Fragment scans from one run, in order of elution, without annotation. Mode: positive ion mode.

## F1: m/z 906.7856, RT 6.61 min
233.149 174,
291.175 173,
349.144 154,
407.163 164,
425.456 36,
465.168 141,
523.221 130,
581.301 99,
599.493 38,
639.368 50,
697.332 45,
831.594 43,
889.533 999,
890.563 400

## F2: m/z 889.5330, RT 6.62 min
233.285 992,
291.130 947,
349.142 855,
367.375 176,
407.349 999,
465.303 393,
483.510 358,
523.301 608,
541.476 202,
581.404 578,
599.515 465,
639.227 266,
657.343 216,
831.498 351

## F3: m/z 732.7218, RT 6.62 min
175.112 86,
233.160 124,
291.174 103,
349.148 109,
367.383 34,
407.181 119,
408.182 21,
425.423 39,
465.205 75,
483.485 38,
523.229 42,
657.487 21,
715.493 999,
716.523 335

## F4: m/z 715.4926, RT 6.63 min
175.126 480,
233.169 999,
291.117 799,
309.357 145,
349.087 491,
367.342 193,
407.241 601,
425.319 318,
465.205 500,
483.368 209,
523.357 224,
541.430 199,
581.235 107,
657.563 240

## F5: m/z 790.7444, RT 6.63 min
175.142 82,
233.126 161,
291.162 124,
349.236 118,
407.197 128,
408.302 29,
425.416 45,
465.135 83,
483.419 49,
523.192 62,
541.467 32,
581.207 49,
773.481 999,
774.646 347

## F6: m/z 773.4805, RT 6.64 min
175.164 710,
233.188 999,
291.250 868,
349.099 773,
367.417 286,
407.174 778,
425.503 324,
465.315 515,
483.448 417,
523.230 460,
541.493 246,
581.339 334,
599.466 269,
639.364 175

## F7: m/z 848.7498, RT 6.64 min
175.155 68,
233.285 137,
291.126 131,
349.180 158,
407.158 149,
425.382 36,
465.157 92,
483.392 43,
523.166 97,
541.369 41,
581.140 62,
639.268 42,
831.464 999,
832.555 402

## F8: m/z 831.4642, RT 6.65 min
175.207 527,
233.249 999,
291.171 626,
349.150 537,
407.252 532,
425.477 193,
465.319 486,
483.345 252,
523.340 334,
541.435 271,
581.405 203,
639.452 201,
657.447 206,
773.585 436

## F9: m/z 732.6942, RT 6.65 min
175.170 68,
233.174 135,
291.145 120,
349.129 101,
367.423 37,
407.148 113,
408.171 26,
425.486 45,
465.206 72,
483.546 28,
523.223 47,
581.162 23,
715.476 999,
716.520 370

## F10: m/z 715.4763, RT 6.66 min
175.183 815,
233.226 943,
291.132 999,
349.156 869,
367.434 339,
407.207 751,
425.471 388,
465.145 539,
483.538 245,
523.165 370,
541.387 237,
581.363 135,
657.497 247,
697.395 139

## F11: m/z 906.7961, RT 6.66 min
233.210 164,
291.296 143,
349.197 159,
407.274 126,
425.462 31,
465.265 147,
466.287 36,
523.222 129,
541.338 38,
581.333 87,
639.301 57,
831.537 38,
889.569 999,
890.583 379

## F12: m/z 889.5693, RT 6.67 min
233.269 850,
291.260 999,
349.257 572,
407.141 911,
465.302 751,
523.417 514,
541.466 438,
580.838 181,
581.458 477,
582.342 185,
599.412 415,
639.202 282,
715.554 202,
831.469 413

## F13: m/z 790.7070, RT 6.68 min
175.156 69,
233.112 134,
291.276 113,
349.138 107,
367.394 28,
407.122 140,
425.448 40,
465.238 102,
483.471 38,
523.201 78,
541.510 29,
715.473 28,
773.508 999,
774.540 320

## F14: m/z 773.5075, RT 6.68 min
175.108 600,
233.161 992,
291.218 999,
349.334 647,
367.341 215,
407.220 814,
425.439 269,
465.302 577,
483.258 261,
523.396 371,
541.386 265,
581.402 277,
657.482 177,
715.575 278

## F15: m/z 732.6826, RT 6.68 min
175.133 92,
233.174 118,
291.196 120,
349.228 107,
367.386 42,
407.228 108,
425.341 50,
465.213 70,
483.364 26,
523.268 47,
581.305 20,
657.469 28,
715.476 999,
716.501 349

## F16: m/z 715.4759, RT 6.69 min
175.145 680,
233.171 999,
291.215 631,
349.279 590,
350.299 116,
367.453 148,
407.217 572,
425.411 204,
465.167 483,
466.365 120,
483.346 155,
523.208 195,
541.427 123,
657.449 206

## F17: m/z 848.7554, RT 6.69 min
233.161 175,
291.178 133,
349.193 156,
407.234 137,
425.314 41,
465.336 116,
483.385 36,
523.295 85,
541.429 36,
581.288 63,
599.439 27,
639.199 31,
831.436 999,
832.452 383

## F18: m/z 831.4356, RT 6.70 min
175.161 396,
233.142 981,
291.247 501,
349.166 999,
407.158 871,
425.453 253,
465.221 730,
483.413 214,
523.039 642,
541.370 281,
581.227 362,
599.473 234,
639.104 229,
773.643 426

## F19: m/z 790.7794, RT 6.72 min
175.080 88,
233.135 162,
291.245 97,
349.184 131,
407.205 131,
408.263 33,
425.346 39,
465.295 106,
483.263 51,
523.270 70,
541.391 31,
581.416 31,
773.418 999,
774.490 354

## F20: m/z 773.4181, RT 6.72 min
175.224 839,
233.194 998,
291.252 999,
349.282 822,
367.411 216,
407.200 823,
425.361 333,
465.314 750,
483.302 344,
523.239 528,
541.517 268,
581.416 289,
599.374 252,
715.548 336

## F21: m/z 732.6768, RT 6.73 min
175.137 78,
233.176 119,
291.228 110,
349.259 99,
367.313 36,
407.208 97,
425.298 35,
465.210 77,
483.399 25,
523.254 44,
541.448 24,
657.385 33,
715.459 999,
716.477 336

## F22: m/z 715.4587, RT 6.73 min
175.178 807,
233.186 999,
291.241 832,
309.300 164,
349.217 720,
350.300 138,
367.382 290,
407.233 756,
425.330 420,
465.169 505,
483.467 274,
523.192 354,
541.375 267,
657.520 315

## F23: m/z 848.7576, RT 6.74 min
175.111 73,
233.252 179,
291.167 158,
349.168 134,
407.245 139,
425.343 38,
465.271 101,
483.342 42,
523.231 80,
541.469 33,
581.331 62,
773.468 37,
831.506 999,
832.478 341

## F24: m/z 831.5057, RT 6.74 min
175.109 586,
233.191 861,
291.152 999,
349.068 592,
407.099 902,
465.392 884,
483.466 453,
523.245 623,
541.507 509,
581.278 308,
638.956 235,
657.611 209,
697.172 226,
773.482 516

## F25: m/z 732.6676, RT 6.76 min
175.029 84,
233.088 125,
291.110 120,
349.193 103,
367.404 34,
407.159 113,
408.290 24,
425.440 39,
465.250 69,
483.415 28,
523.193 46,
657.540 30,
715.511 999,
716.528 351

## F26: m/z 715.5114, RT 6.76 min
175.131 610,
233.201 999,
291.144 862,
309.315 159,
349.152 695,
367.326 291,
407.143 767,
425.451 456,
465.254 541,
483.316 229,
523.257 417,
541.438 173,
581.375 199,
657.463 399

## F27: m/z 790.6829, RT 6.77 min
175.107 90,
233.198 125,
291.061 110,
349.132 111,
407.034 111,
425.383 53,
465.301 80,
483.407 35,
523.169 63,
541.546 32,
581.292 40,
715.476 45,
773.463 999,
774.563 331

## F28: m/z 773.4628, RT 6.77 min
175.215 663,
233.164 999,
291.152 767,
349.237 546,
367.435 338,
407.394 419,
425.319 262,
465.203 644,
483.303 276,
523.333 568,
541.383 238,
581.371 238,
599.378 200,
715.509 340

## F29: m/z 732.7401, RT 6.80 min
175.118 81,
233.109 122,
291.144 97,
349.157 112,
407.162 108,
425.474 37,
465.291 66,
483.501 32,
523.162 53,
657.486 28,
715.459 999,
716.518 339

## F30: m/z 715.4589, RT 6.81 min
175.174 677,
231.193 148,
233.179 999,
291.207 866,
309.317 139,
349.261 737,
367.329 213,
407.276 696,
425.427 425,
465.206 590,
483.292 278,
523.307 272,
541.437 209,
657.364 238

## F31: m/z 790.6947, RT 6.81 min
175.165 89,
233.129 143,
291.125 137,
349.112 108,
367.453 35,
406.692 36,
407.305 87,
425.487 44,
465.254 105,
483.430 44,
523.159 78,
581.248 34,
773.470 999,
774.511 368

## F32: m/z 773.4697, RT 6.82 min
175.220 727,
233.122 918,
291.177 798,
349.294 849,
367.433 243,
407.223 999,
425.414 319,
465.234 655,
483.489 376,
523.272 406,
541.287 198,
581.347 277,
599.551 223,
715.459 400

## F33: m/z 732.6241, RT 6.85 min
175.222 97,
233.185 121,
291.217 112,
349.174 99,
367.315 39,
407.254 118,
425.340 36,
465.350 87,
483.427 32,
523.277 50,
541.425 25,
657.529 29,
715.473 999,
716.449 378

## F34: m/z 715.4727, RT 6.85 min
175.103 645,
233.108 999,
291.162 771,
349.174 779,
367.358 260,
407.146 802,
425.388 439,
465.189 687,
466.226 110,
483.349 259,
523.319 302,
541.496 208,
599.425 123,
657.451 321

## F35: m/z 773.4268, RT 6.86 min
233.192 999,
291.233 764,
349.368 645,
367.188 151,
407.314 772,
425.415 277,
465.208 484,
483.459 316,
523.281 521,
541.344 149,
581.205 245,
599.454 136,
715.545 491,
755.435 163

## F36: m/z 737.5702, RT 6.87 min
235.064 7,
406.735 7,
467.436 10,
677.668 6,
680.589 7,
700.527 29,
701.598 11,
717.481 108,
718.565 88,
719.781 17,
721.395 12,
735.009 9,
735.679 39,
737.563 999

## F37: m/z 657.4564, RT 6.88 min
175.081 646,
233.145 999,
291.183 772,
309.312 188,
349.188 727,
367.323 391,
407.205 555,
425.363 282,
465.237 365,
483.308 222,
523.259 171,
541.379 102,
599.365 328,
600.368 102

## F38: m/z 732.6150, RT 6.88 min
175.147 78,
233.113 110,
291.212 127,
349.156 106,
367.391 30,
407.257 96,
425.326 41,
465.291 85,
483.374 34,
523.189 40,
541.454 21,
657.488 30,
715.454 999,
716.452 311

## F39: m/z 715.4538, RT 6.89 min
175.116 607,
233.145 999,
291.238 968,
349.219 712,
367.427 254,
407.252 575,
425.424 380,
465.288 449,
483.419 160,
523.323 225,
541.396 202,
581.190 148,
599.454 125,
657.508 306

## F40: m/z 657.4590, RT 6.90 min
159.179 112,
175.060 768,
233.159 999,
234.224 117,
291.130 714,
309.373 226,
349.171 692,
367.411 411,
407.219 539,
425.476 269,
465.192 342,
483.381 208,
523.139 218,
599.442 389

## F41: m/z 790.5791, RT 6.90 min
175.082 105,
233.123 154,
291.154 148,
349.136 111,
407.302 105,
425.430 39,
465.254 109,
466.339 36,
483.486 37,
523.236 88,
581.336 42,
715.565 44,
773.467 999,
774.474 367

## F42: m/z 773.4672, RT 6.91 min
175.169 859,
233.142 999,
291.141 850,
349.221 676,
367.423 197,
407.228 902,
425.374 299,
465.167 734,
483.430 449,
523.135 452,
541.566 234,
581.214 259,
599.383 129,
715.542 425

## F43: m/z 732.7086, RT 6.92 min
175.188 78,
233.182 110,
291.181 108,
349.201 93,
367.353 38,
368.424 70,
407.322 97,
425.385 37,
465.272 65,
483.370 33,
523.269 42,
657.465 36,
715.385 999,
716.477 337

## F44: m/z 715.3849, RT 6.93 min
175.188 920,
233.108 999,
291.111 644,
349.140 735,
367.375 283,
407.148 689,
408.237 94,
425.422 287,
465.155 512,
483.477 292,
523.377 154,
541.501 118,
599.601 110,
657.544 291

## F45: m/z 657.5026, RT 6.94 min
175.101 647,
233.142 999,
234.233 121,
291.101 702,
309.289 237,
349.103 573,
367.429 362,
407.123 609,
425.502 269,
465.200 382,
483.423 216,
523.215 120,
599.465 343,
600.577 104

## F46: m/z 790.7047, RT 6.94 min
175.102 93,
233.098 150,
291.080 126,
349.167 127,
367.319 31,
407.247 105,
425.447 37,
465.195 105,
483.425 39,
523.139 63,
581.233 36,
715.490 47,
773.514 999,
774.505 398

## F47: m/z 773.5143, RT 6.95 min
175.125 537,
233.174 999,
291.224 803,
349.168 628,
367.455 287,
407.228 603,
425.519 257,
465.183 529,
483.344 252,
523.105 385,
541.549 152,
581.164 279,
599.563 194,
715.532 255

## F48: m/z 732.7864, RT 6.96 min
175.092 80,
233.093 120,
291.195 104,
349.266 92,
367.368 36,
368.446 94,
407.324 100,
425.290 48,
465.345 74,
483.369 34,
523.299 52,
657.465 35,
715.407 999,
716.471 386

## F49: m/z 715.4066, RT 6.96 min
175.157 875,
233.278 908,
291.340 999,
349.277 745,
367.363 283,
407.261 772,
425.386 397,
465.233 613,
483.472 222,
523.250 310,
541.396 205,
581.502 134,
599.443 156,
657.516 411

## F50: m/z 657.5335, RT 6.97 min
173.181 117,
175.142 830,
233.134 999,
291.121 940,
309.356 211,
349.144 765,
350.267 157,
407.185 663,
425.439 379,
465.210 422,
483.369 198,
523.202 117,
541.464 172,
599.477 401

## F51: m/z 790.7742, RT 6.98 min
175.159 96,
233.130 154,
291.175 128,
349.100 127,
406.671 59,
407.277 85,
425.463 36,
465.225 104,
483.497 44,
523.235 82,
581.309 36,
715.522 46,
773.513 999,
774.569 334

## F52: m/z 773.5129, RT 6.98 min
175.199 833,
233.151 999,
291.270 981,
349.153 835,
407.233 865,
425.357 389,
465.191 759,
483.316 410,
523.187 277,
541.374 235,
581.325 350,
599.383 237,
657.479 241,
715.505 475

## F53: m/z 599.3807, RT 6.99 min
173.170 111,
175.052 821,
233.079 999,
291.103 765,
292.205 95,
309.281 362,
349.121 709,
367.373 354,
407.155 394,
408.280 96,
425.455 272,
465.186 176,
483.475 112,
541.418 384

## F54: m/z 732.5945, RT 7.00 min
175.130 83,
233.157 119,
291.168 107,
349.205 109,
367.453 26,
407.232 110,
425.486 41,
465.244 68,
483.457 27,
523.315 43,
657.502 33,
715.529 999,
716.462 331

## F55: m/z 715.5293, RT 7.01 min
175.063 760,
233.130 999,
291.173 603,
309.263 140,
349.165 698,
367.308 290,
407.196 595,
425.385 386,
465.239 436,
483.458 259,
523.269 175,
541.576 227,
581.336 139,
657.548 444

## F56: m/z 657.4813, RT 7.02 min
175.170 923,
233.174 999,
291.174 861,
309.369 259,
349.233 714,
367.393 354,
407.282 663,
408.323 125,
425.331 306,
465.353 366,
483.365 251,
523.333 150,
541.323 134,
599.386 394

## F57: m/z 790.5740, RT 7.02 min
233.144 121,
291.231 126,
349.183 99,
350.252 24,
406.702 77,
407.456 79,
425.351 39,
465.237 99,
483.396 41,
523.114 76,
581.389 32,
715.458 48,
773.441 999,
774.500 302

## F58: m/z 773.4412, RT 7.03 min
175.044 664,
233.125 999,
291.146 762,
349.149 609,
407.228 723,
425.379 366,
465.157 603,
483.449 381,
523.245 437,
541.463 260,
581.408 261,
599.517 238,
639.228 232,
715.492 680

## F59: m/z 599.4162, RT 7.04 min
175.133 709,
233.077 999,
234.180 82,
251.268 79,
291.104 749,
309.329 300,
349.198 686,
367.444 303,
407.161 418,
425.301 277,
465.106 163,
483.375 104,
541.419 336,
542.515 78

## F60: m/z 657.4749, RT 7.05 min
175.153 892,
233.094 999,
291.185 812,
309.317 164,
349.156 860,
350.136 124,
367.345 470,
407.192 690,
425.353 313,
465.220 351,
483.392 295,
541.478 127,
599.351 449,
600.472 119

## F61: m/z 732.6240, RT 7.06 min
175.063 78,
233.102 125,
291.132 91,
349.189 112,
367.425 37,
407.171 85,
425.479 43,
465.240 77,
483.450 29,
523.190 35,
541.441 22,
657.496 30,
715.505 999,
716.482 350

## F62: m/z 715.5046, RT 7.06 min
175.137 890,
233.122 999,
291.195 843,
309.341 144,
349.259 668,
367.424 243,
407.135 872,
425.387 392,
465.262 634,
483.430 306,
523.294 345,
541.454 280,
581.377 152,
657.512 457

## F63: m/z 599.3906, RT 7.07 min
159.209 96,
175.101 950,
233.155 999,
234.220 93,
251.279 106,
291.185 946,
309.270 384,
349.175 781,
367.421 390,
407.301 406,
425.432 345,
465.199 181,
483.416 157,
541.421 387

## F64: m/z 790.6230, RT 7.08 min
175.211 88,
233.175 135,
291.281 125,
349.178 121,
407.357 80,
425.392 39,
465.178 81,
483.299 34,
523.349 73,
581.374 40,
715.547 46,
716.580 35,
773.521 999,
774.473 310

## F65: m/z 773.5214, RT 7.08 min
175.064 542,
233.162 999,
291.180 859,
349.084 669,
367.416 199,
407.190 636,
425.412 447,
465.217 650,
483.429 305,
523.238 422,
541.493 156,
581.090 264,
599.512 183,
715.475 512

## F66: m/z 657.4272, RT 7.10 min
175.153 845,
233.235 999,
291.269 657,
309.281 190,
349.242 546,
367.349 411,
407.169 539,
408.312 101,
425.326 297,
465.228 287,
483.372 185,
523.299 99,
541.378 111,
599.298 290

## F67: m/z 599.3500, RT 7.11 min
173.098 79,
233.255 999,
291.196 780,
309.279 269,
349.172 681,
350.253 108,
367.417 305,
407.210 408,
425.394 267,
465.290 145,
483.454 136,
523.359 82,
541.331 378,
581.324 95

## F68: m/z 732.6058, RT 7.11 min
175.091 97,
233.138 120,
291.118 99,
349.184 97,
367.340 34,
369.415 35,
407.180 107,
425.368 41,
465.193 73,
483.431 24,
523.247 36,
657.514 37,
715.503 999,
716.604 335

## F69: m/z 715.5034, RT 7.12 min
175.068 733,
233.185 999,
291.183 870,
309.296 154,
349.103 872,
367.369 207,
407.146 592,
408.227 136,
425.443 323,
465.211 602,
483.429 302,
523.235 252,
541.482 184,
657.509 495

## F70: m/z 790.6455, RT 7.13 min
175.179 120,
233.138 131,
291.197 129,
349.204 139,
406.664 120,
407.423 93,
425.366 45,
465.253 91,
483.331 42,
523.244 74,
715.368 58,
772.830 116,
773.485 999,
774.480 333

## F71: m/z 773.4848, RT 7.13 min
174.973 682,
233.067 999,
291.172 729,
349.152 615,
407.231 755,
425.423 273,
465.301 558,
483.528 272,
523.181 443,
541.476 235,
581.197 233,
599.530 210,
715.507 587,
755.548 302

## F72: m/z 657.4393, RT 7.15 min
175.183 843,
233.149 999,
291.216 794,
309.283 149,
349.205 749,
350.292 117,
367.249 279,
407.245 568,
408.302 99,
425.284 246,
465.257 315,
483.342 268,
541.414 109,
599.378 400

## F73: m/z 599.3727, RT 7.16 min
175.093 893,
231.207 82,
233.172 999,
234.243 84,
291.129 717,
309.272 344,
349.170 632,
350.330 86,
367.316 307,
407.165 417,
425.344 237,
465.287 138,
483.415 110,
541.449 323

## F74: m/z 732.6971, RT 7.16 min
175.152 94,
233.130 97,
291.145 100,
349.171 97,
367.350 38,
407.240 103,
425.406 50,
465.301 70,
483.412 27,
523.323 50,
581.391 27,
657.560 50,
715.500 999,
716.563 350

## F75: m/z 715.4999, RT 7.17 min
175.185 629,
233.200 999,
291.218 880,
349.201 579,
367.371 278,
407.251 626,
425.283 347,
465.234 563,
483.383 203,
523.186 219,
581.351 149,
657.493 510,
658.634 155,
697.202 195

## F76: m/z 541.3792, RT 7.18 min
117.117 330,
175.076 845,
233.072 999,
234.223 106,
251.292 185,
291.165 757,
292.137 122,
349.221 368,
350.213 90,
367.315 299,
407.172 132,
425.396 151,
483.385 345,
484.422 97

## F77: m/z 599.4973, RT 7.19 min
175.111 967,
233.111 999,
234.158 110,
291.143 841,
292.177 92,
309.301 377,
349.125 750,
367.337 361,
407.223 387,
425.333 267,
465.179 168,
483.384 140,
541.496 366,
542.500 90

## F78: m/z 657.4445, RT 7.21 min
175.181 869,
233.196 999,
291.216 696,
309.207 161,
349.232 725,
367.276 385,
407.255 711,
408.297 91,
425.417 309,
465.349 253,
483.414 275,
523.264 134,
541.362 170,
599.407 505

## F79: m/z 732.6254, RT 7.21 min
175.097 86,
233.182 123,
291.079 105,
349.097 100,
407.125 93,
425.399 45,
465.191 77,
483.275 30,
523.207 52,
657.522 55,
697.416 31,
714.850 72,
715.495 999,
716.513 331

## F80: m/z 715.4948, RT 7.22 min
175.161 999,
233.222 994,
291.164 990,
349.175 880,
367.387 369,
407.271 728,
425.383 300,
465.219 639,
483.392 283,
541.323 318,
599.485 302,
657.508 468,
658.535 323,
697.386 214

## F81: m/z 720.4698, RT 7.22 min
155.084 53,
241.059 100,
327.016 190,
359.271 64,
412.911 160,
431.234 42,
445.211 61,
498.872 199,
531.204 58,
584.972 121,
585.919 42,
617.249 119,
703.187 999,
704.210 307

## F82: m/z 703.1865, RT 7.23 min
155.110 208,
240.976 444,
326.834 999,
345.247 125,
359.226 331,
412.185 243,
412.905 836,
445.254 245,
498.247 269,
498.946 847,
517.305 122,
531.179 277,
584.925 533,
617.137 444

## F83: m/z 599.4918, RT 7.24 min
175.161 975,
233.158 999,
291.176 876,
292.217 136,
309.245 376,
349.191 802,
367.339 333,
407.270 367,
425.335 332,
465.241 213,
483.443 165,
541.382 460,
542.417 120,
581.203 95

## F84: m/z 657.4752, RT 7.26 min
175.146 887,
233.173 999,
291.196 648,
309.351 220,
349.181 665,
367.279 318,
407.219 558,
408.298 154,
425.439 263,
465.160 306,
483.369 206,
541.525 134,
599.460 478,
600.466 136

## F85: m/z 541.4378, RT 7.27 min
117.152 359,
175.145 949,
233.207 999,
234.294 114,
251.201 174,
291.200 728,
292.207 110,
309.264 356,
349.185 440,
367.366 290,
407.158 158,
425.379 161,
483.383 293,
484.508 105

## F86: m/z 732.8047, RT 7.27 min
175.088 88,
233.229 114,
291.171 102,
349.171 78,
407.250 106,
465.223 45,
523.231 38,
657.434 61,
695.366 34,
697.518 30,
713.453 60,
715.487 999,
716.536 267,
717.520 32

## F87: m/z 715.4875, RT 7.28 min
175.167 678,
233.150 999,
291.224 838,
349.130 691,
367.319 474,
407.160 743,
425.456 486,
465.271 456,
466.316 181,
483.478 245,
523.289 339,
541.510 243,
657.504 775,
697.530 227

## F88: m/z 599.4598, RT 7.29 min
175.214 862,
233.182 999,
234.220 90,
291.129 747,
309.351 270,
349.210 572,
350.213 94,
367.227 324,
407.207 316,
425.414 235,
465.349 116,
483.400 128,
541.358 361,
542.427 94

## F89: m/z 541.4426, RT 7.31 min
115.073 100,
117.087 283,
175.183 966,
233.099 999,
234.220 91,
251.232 159,
291.207 823,
292.262 91,
309.355 331,
349.180 447,
367.264 332,
407.206 164,
425.390 169,
483.312 380

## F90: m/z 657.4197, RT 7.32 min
175.190 919,
233.194 999,
291.153 991,
309.343 254,
349.185 729,
367.425 464,
407.275 556,
425.349 303,
465.336 277,
483.409 238,
541.459 158,
599.422 736,
600.524 186,
639.328 187

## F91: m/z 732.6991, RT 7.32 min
175.185 86,
233.204 128,
291.092 114,
349.110 72,
407.112 116,
465.188 68,
483.418 37,
657.555 75,
671.709 63,
697.478 45,
713.530 81,
715.387 999,
716.487 311,
730.568 40

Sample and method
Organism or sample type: Natrarchaeobius haloalkaliphilus
Acquired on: LTQ XL
Study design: Intact polar lipids of halo(alkali)philic archaea from hypersaline lakes were profiled, one run per strain. The design is a survey of lipid composition across species, with no experimental treatment.
Material: archaeal biomass lipid extract
Setting: hypersaline lake isolate
Study: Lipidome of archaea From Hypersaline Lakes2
